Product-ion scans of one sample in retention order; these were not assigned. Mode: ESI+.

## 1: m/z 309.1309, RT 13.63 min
82.9463/0.15
90.9664/0.10
126.0959/0.11
131.0626/0.10
158.9545/0.10
190.0905/0.12
211.0780/0.11
213.0242/0.12
222.9864/0.11
309.1309/1.00

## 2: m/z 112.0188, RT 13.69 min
88.0055/0.44
89.0026/0.25
96.9831/0.07
97.0093/1.00
98.0076/0.30
100.0155/0.13
106.0154/0.60
107.0144/0.47
109.0191/0.19
110.0164/0.27

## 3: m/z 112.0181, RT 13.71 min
78.9992/0.25
88.0054/0.47
90.0007/0.15
97.0099/1.00
98.0078/0.82
100.0176/0.12
106.0145/0.60
107.0145/0.50
109.0217/0.23
112.0164/0.15

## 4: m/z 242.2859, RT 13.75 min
90.9795/0.13
107.9685/0.10
117.9608/0.13
148.0041/0.11
175.9534/0.12
179.9855/0.15
182.0840/0.10
196.0610/0.13
223.1320/0.11
242.2867/1.00

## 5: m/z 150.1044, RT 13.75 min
80.9515/0.08
108.9039/0.10
109.0770/0.06
126.0728/0.11
133.0754/0.06
134.0595/0.10
150.1032/1.00

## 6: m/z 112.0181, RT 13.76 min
88.0052/0.28
89.0013/0.20
97.0106/1.00
98.0066/0.37
98.9989/0.08
99.0123/0.10
100.0166/0.17
106.0145/0.62
107.0125/0.38
109.0194/0.30

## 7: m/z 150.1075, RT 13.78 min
80.9478/0.49
82.9422/0.15
96.0795/0.11
122.0838/0.20
131.0924/0.10
133.0409/0.13
133.0803/0.11
134.0715/0.18
135.0808/0.14
150.1087/1.00

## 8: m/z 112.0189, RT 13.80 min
78.9982/0.08
88.0038/0.28
89.0036/0.33
97.0112/1.00
98.0069/0.27
100.0136/0.11
106.0168/0.41
106.9114/0.09
107.0114/0.30
110.0167/0.10

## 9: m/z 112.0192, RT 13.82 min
88.0095/0.12
92.9488/0.09
96.9797/0.12
97.0100/1.00
98.0088/0.47
101.0137/0.18
106.0157/0.74
107.0127/0.42
109.0182/0.22
110.0174/0.09

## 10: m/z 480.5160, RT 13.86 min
80.9459/0.05
138.1382/0.02
168.9210/0.02
228.2367/0.07
251.0732/0.04
256.2677/0.08
290.9423/0.03
408.7992/0.02
458.7867/0.03
480.5169/1.00

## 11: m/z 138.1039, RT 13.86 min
80.9374/0.08
117.9590/0.09
118.0272/0.08
135.0588/0.07
138.1043/1.00

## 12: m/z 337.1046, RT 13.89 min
83.0854/0.09
132.9874/0.07
170.1547/0.07
184.8873/0.08
201.8611/0.08
226.8797/0.09
294.1523/0.07
298.1717/0.09
335.1496/0.10
337.1073/1.00

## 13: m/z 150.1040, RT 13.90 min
80.9486/0.30
82.9455/0.09
106.0156/0.06
110.0859/0.05
121.0775/0.06
125.0655/0.04
133.0781/0.06
135.0568/0.05
135.1029/0.05
150.1059/1.00

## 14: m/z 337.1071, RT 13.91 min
83.0852/0.11
125.1296/0.08
142.1273/0.08
162.1060/0.08
230.8736/0.09
239.9816/0.07
298.7774/0.07
335.1216/0.09
335.2183/0.07
337.1051/1.00

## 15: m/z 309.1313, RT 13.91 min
80.9465/0.19
82.9439/0.07
137.0773/0.10
137.1357/0.10
140.9571/0.19
158.9652/0.12
172.0900/0.09
182.8992/0.06
249.1047/0.09
309.1319/1.00

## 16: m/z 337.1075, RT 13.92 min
95.0861/0.09
153.0563/0.09
158.9646/0.08
172.0911/0.09
267.1252/0.06
270.9315/0.09
294.9037/0.07
318.0154/0.12
335.1384/0.06
337.1029/1.00

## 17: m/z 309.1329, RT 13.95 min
80.9470/0.10
82.9460/0.20
140.0690/0.08
152.0737/0.10
171.0186/0.13
226.1284/0.08
269.0222/0.08
284.1659/0.08
307.1701/0.08
309.1321/1.00

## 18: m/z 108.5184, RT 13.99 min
97.0073/1.00
106.0177/0.88

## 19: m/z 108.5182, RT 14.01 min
98.0136/1.00

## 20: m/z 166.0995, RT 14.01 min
83.0569/0.10
84.0469/0.09
109.0642/0.10
120.0796/0.09
123.0921/0.13
124.0876/0.74
125.0833/0.49
127.0922/0.09
148.0852/0.08
166.0977/1.00

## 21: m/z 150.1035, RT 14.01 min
80.9495/1.00
83.0594/0.19
93.0640/0.30
108.0560/0.21
108.0792/0.26
110.0850/0.25
118.9699/0.36

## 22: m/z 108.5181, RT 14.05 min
90.9449/1.00

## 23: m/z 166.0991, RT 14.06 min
83.0611/0.10
84.0624/0.06
84.0809/0.12
108.0818/0.06
121.9668/0.08
124.0852/0.10
125.0671/0.10
148.0875/0.10
157.1656/0.08
166.0976/1.00

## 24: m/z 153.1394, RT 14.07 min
87.1040/0.16
112.1122/0.08
124.0823/0.08
153.1408/1.00

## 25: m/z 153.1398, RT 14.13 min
84.0811/0.07
85.0355/0.07
109.0758/0.07
110.0731/0.06
126.0645/0.09
133.9278/0.08
153.1409/1.00

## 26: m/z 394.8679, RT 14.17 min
90.9780/0.62
158.9644/0.56
188.9181/0.10
190.9018/0.12
199.8036/0.09
226.9514/1.00
227.9530/0.12
255.0034/0.12
278.0494/0.09
393.2104/0.29

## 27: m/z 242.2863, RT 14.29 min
90.9781/0.09
107.9670/0.07
141.9804/0.07
143.9610/0.08
149.0739/0.10
178.9640/0.06
189.0518/0.07
210.8904/0.08
226.1422/0.08
242.2879/1.00

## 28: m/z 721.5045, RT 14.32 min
607.3924/0.04
663.4532/0.11
685.4369/1.00
686.4374/0.11
721.5078/0.32

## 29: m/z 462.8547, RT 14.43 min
90.9603/0.10
90.9788/0.26
112.0470/0.12
158.9651/1.00
172.0871/0.13
218.9193/0.11
226.9548/0.81
294.9413/0.37
295.0067/0.10
298.8707/0.11

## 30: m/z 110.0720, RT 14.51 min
97.0119/0.09
100.0148/0.03
106.0178/0.07
110.0727/1.00

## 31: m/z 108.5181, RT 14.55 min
108.0782/1.00
108.9505/0.18

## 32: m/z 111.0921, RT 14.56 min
79.0015/0.07
82.9401/0.06
88.0053/0.13
97.0077/0.23
98.0073/0.19
100.0144/0.05
100.9494/0.05
108.0997/0.05
109.0167/0.14
111.0933/1.00

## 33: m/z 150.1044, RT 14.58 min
80.9499/0.06
82.9427/0.06
108.0812/0.05
109.0745/0.08
110.0811/0.06
111.0962/0.06
124.0851/0.08
133.0751/0.15
135.0597/0.08
150.1038/1.00

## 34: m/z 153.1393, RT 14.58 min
112.0748/0.03
113.1140/0.04
125.0692/0.03
125.1098/0.06
136.0890/0.06
137.1250/0.02
153.1403/1.00

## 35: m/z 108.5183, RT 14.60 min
82.0667/0.67
92.0472/1.00

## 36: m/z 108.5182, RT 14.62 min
108.0610/0.17
108.0800/1.00

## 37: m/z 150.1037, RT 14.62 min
82.9455/0.05
109.0767/0.07
110.0658/0.06
110.0882/0.04
122.0829/0.06
124.0997/0.05
133.0791/0.26
135.0831/0.04
136.0983/0.04
150.1046/1.00

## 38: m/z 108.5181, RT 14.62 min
93.0400/1.00

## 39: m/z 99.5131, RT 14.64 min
74.9397/0.09
88.0051/0.38
89.0048/0.10
92.9513/0.09
93.9529/0.07
97.0100/1.00
97.1364/0.11

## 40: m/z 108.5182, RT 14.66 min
87.0048/0.18
96.0102/0.17
97.0128/0.09
98.0136/1.00
106.0156/0.07

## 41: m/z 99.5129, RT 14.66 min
88.0058/0.47
89.0014/0.08
97.0097/1.00
98.0078/0.15

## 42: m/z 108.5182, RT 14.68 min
77.0008/0.11
77.9989/0.13
86.9845/0.09
87.0046/0.60
88.0059/0.08
95.0134/0.15
95.0349/0.12
96.0105/0.62
97.0070/0.33
98.0133/1.00

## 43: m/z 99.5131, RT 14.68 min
78.9936/0.04
87.0049/0.06
88.0051/0.50
89.0028/0.09
92.9490/0.05
96.0108/0.13
97.0101/1.00
98.0073/0.16

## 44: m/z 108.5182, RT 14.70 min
86.1011/0.05
87.0053/0.85
96.0106/1.00
97.0109/0.05
98.0132/0.38
99.0098/0.04
105.0157/0.22
106.0161/0.07
107.0179/0.07

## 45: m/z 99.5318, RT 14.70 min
74.9388/0.07
77.9958/0.06
87.0049/0.24
88.0060/0.30
88.0222/0.15
92.9480/0.06
96.0112/0.15
97.0094/1.00
97.0304/0.23
98.0071/0.10

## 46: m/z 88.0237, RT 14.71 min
81.9495/0.66
86.0056/1.00

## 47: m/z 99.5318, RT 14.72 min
79.0146/0.10
87.0045/1.00
88.0040/0.46
88.0222/0.18
89.0059/0.09
92.9474/0.07
96.0100/0.58
97.0104/0.98
97.0300/0.23
98.0081/0.36

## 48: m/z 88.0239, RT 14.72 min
77.0014/0.18
78.0014/1.00
85.9842/0.23
86.0080/0.88

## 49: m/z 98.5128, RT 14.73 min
77.9964/0.07
86.0079/0.07
87.0051/1.00
96.0101/0.83
97.0089/0.10

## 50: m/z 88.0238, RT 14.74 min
77.9986/0.44
85.0066/0.60
86.0089/1.00
88.0236/0.62

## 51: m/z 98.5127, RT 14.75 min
86.0071/0.08
87.0044/0.98
90.9465/0.04
95.0123/0.05
96.0095/1.00
97.0118/0.09

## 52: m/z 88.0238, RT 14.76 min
77.9986/0.53
86.0072/1.00
86.5070/0.16

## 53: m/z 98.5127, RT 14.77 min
77.9978/0.09
87.0042/0.81
88.0060/0.05
95.0144/0.04
96.0091/1.00

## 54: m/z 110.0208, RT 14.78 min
77.9982/0.07
86.0072/0.05
87.0049/1.00
95.0124/0.06
96.0101/0.79
97.0113/0.04
98.0144/0.08
99.0140/0.25
105.0158/0.10
110.0202/0.10

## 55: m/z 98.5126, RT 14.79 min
86.0056/0.08
87.0046/1.00
90.9487/0.06
96.0100/0.90
97.0079/0.05

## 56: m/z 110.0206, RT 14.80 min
77.9995/0.08
86.0070/0.08
87.0048/1.00
95.0117/0.05
96.0098/0.77
98.0147/0.07
99.0139/0.20
105.0146/0.10

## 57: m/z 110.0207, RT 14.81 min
77.9992/0.05
86.0064/0.04
87.0048/1.00
96.0101/0.79
97.0120/0.05
98.0151/0.07
99.0139/0.26
105.0155/0.10
110.0207/0.11

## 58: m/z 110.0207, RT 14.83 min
77.9994/0.07
86.0070/0.05
87.0047/1.00
95.0134/0.04
96.0102/0.75
98.0156/0.10
99.0136/0.34
105.0147/0.09
110.0205/0.09

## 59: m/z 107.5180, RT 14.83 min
78.9998/0.33
86.0055/1.00
95.0128/0.70
95.0341/0.26
96.0112/0.33

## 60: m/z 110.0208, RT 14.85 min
77.9985/0.07
86.0074/0.06
87.0047/1.00
95.0114/0.05
96.0101/0.81
97.0100/0.05
98.0129/0.06
99.0133/0.26
105.0160/0.07
110.0211/0.12

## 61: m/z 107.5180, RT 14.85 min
78.9971/0.09
95.0118/1.00
97.0148/0.25
97.9517/0.05
99.9481/0.10
104.0152/0.27

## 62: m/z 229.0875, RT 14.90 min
131.0533/0.06
145.9293/0.09
163.9411/0.23
175.0363/0.10
181.9525/0.42
186.9565/0.54
204.9678/0.54
213.0544/0.10
214.0634/0.08
229.0881/1.00

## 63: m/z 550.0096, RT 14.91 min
115.9593/0.21
131.9742/0.04
133.9713/0.39
247.9322/0.04
526.0007/0.11
526.9951/1.00
527.4970/0.20
527.9877/0.09
538.4996/0.14
539.0057/0.04

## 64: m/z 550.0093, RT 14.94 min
115.9618/0.13
133.9709/0.29
525.9973/0.10
526.9916/1.00
527.4894/0.24
527.9883/0.09
536.9924/0.05
538.5042/0.15
538.9985/0.05
539.5016/0.06

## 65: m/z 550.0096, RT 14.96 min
115.9591/0.09
133.9697/0.11
526.0009/0.10
526.9327/0.15
526.9930/1.00
527.5039/0.18
537.4984/0.14
538.5012/0.84
539.0065/0.28
539.5168/0.09

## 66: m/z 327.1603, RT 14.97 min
180.8876/0.23
220.0892/0.13
253.0817/0.15
263.9052/0.28
271.1077/0.21
281.9204/0.27
282.8706/0.15
285.1109/0.28
311.1281/0.26
327.1632/1.00

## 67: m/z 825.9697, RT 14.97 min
263.9039/0.11
335.9076/0.05
337.9004/0.12
559.9241/0.05
581.9413/0.13
693.9455/0.06
694.9544/0.07
695.9355/0.06
822.0204/0.06
825.9688/1.00

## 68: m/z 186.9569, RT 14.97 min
90.9490/0.22
114.9741/0.20
117.9797/0.20
128.9520/0.29
131.9749/0.21
135.9473/0.22
136.9532/0.21
153.9554/0.29
163.9392/0.28
181.9518/1.00

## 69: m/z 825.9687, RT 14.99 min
263.9037/0.10
299.9310/0.04
337.9012/0.05
357.9010/0.04
467.9230/0.04
581.9325/0.09
677.9734/0.05
693.9429/0.08
695.9484/0.04
825.9656/1.00

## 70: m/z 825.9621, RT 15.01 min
245.8944/0.11
263.9004/0.21
337.8986/0.12
357.9086/0.07
467.9223/0.07
469.9203/0.09
581.9294/0.34
693.9464/0.18
695.9173/0.09
825.9647/1.00

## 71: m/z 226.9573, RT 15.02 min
97.9699/0.16
141.9601/0.17
145.9308/0.19
158.0744/0.20
163.9404/0.76
181.9509/1.00
184.9851/0.17
186.9587/0.58
204.9699/0.39
213.0540/0.25

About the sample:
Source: Citrus sinensis
Acquired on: maXis 4G
Study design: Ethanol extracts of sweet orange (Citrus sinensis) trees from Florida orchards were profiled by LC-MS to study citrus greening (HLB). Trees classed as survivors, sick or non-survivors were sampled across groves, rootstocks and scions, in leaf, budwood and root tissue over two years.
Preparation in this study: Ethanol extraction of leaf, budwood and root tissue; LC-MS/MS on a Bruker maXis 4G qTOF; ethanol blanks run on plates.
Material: Budwood
Setting: orchard grove
Strain: Hamlin scion
Health: Sick
Extract: ethanol
Disease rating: 3.5
Genotype: rootstock Swingle
Study: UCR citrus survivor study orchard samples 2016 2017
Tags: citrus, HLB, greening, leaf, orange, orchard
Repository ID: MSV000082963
